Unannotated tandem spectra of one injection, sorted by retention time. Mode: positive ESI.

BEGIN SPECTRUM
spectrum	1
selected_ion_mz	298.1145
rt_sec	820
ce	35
152.0980;100%
END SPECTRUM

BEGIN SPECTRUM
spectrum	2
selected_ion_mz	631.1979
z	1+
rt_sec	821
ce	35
307.1968;39%
314.8859;5%
433.3572;5%
469.0966;100%
581.0635;4%
619.0906;6%
END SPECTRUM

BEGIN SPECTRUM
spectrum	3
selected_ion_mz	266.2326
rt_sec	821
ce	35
129.1323;7%
138.0999;5%
166.1133;12%
167.1784;4%
172.1831;4%
191.9892;8%
195.0799;8%
202.0866;58%
219.9259;4%
222.1436;7%
237.9477;100%
248.1548;24%
249.1377;13%
257.0894;15%
258.1294;24%
END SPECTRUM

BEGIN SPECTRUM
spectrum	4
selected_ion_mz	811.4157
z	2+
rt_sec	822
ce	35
666.2390;12%
680.2263;45%
681.0173;16%
722.9943;16%
736.9254;100%
737.9005;6%
788.3489;16%
793.5787;9%
802.1883;5%
1065.5503;4%
1066.5471;6%
1164.5281;9%
1165.5425;13%
1166.4919;5%
1222.5676;9%
END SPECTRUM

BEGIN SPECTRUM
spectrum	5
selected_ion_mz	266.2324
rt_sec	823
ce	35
136.1122;6%
166.0094;12%
173.9730;6%
175.0786;6%
191.9176;4%
201.9106;65%
220.0374;11%
222.1197;9%
229.1696;5%
230.0490;5%
238.0251;100%
238.9443;6%
244.9343;6%
248.0305;18%
248.9938;16%
251.2864;4%
257.1267;20%
258.1379;32%
259.9390;8%
END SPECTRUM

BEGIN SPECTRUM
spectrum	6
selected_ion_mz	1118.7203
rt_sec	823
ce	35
666.2793;35%
1010.0847;43%
1082.4163;100%
END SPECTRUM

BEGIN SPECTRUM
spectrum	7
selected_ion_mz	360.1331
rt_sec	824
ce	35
117.1466;6%
135.0041;14%
163.0552;14%
180.9241;100%
197.9870;27%
295.1221;6%
342.1878;23%
343.1504;6%
END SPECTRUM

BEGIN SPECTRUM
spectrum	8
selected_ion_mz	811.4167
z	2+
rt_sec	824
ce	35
666.1592;14%
680.2233;56%
681.0140;17%
722.7304;14%
723.6237;5%
736.7447;100%
737.5678;31%
788.4599;23%
793.5428;13%
995.4497;4%
1066.4933;9%
1164.6228;8%
1165.5760;23%
1166.5964;5%
1222.5393;10%
END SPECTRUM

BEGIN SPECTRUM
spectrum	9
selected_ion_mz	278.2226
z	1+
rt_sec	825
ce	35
207.2015;30%
261.2122;100%
END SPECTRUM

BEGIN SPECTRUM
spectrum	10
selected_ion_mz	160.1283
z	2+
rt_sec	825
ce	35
72.0953;100%
89.1558;36%
114.0251;4%
119.1083;5%
126.1187;77%
132.1721;5%
139.4519;4%
142.0487;17%
143.2426;48%
END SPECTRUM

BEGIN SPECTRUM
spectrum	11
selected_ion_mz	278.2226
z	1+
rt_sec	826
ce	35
207.1650;32%
261.2205;100%
END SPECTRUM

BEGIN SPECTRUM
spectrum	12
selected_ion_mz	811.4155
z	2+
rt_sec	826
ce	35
666.2067;9%
679.8381;6%
680.4905;44%
722.8099;9%
728.1225;6%
736.9536;100%
788.4530;20%
793.1986;4%
793.9450;5%
802.1151;5%
1066.4252;6%
1164.5342;6%
1165.5359;13%
1166.5475;6%
1222.5509;7%
END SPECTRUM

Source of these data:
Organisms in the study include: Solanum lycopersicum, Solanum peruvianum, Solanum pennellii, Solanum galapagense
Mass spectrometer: LTQ-FT (Thermo Fisher Scientific)
Sample: cultivar: LA3858; organism: Solanum peruvianum; tissue: fruit
Title: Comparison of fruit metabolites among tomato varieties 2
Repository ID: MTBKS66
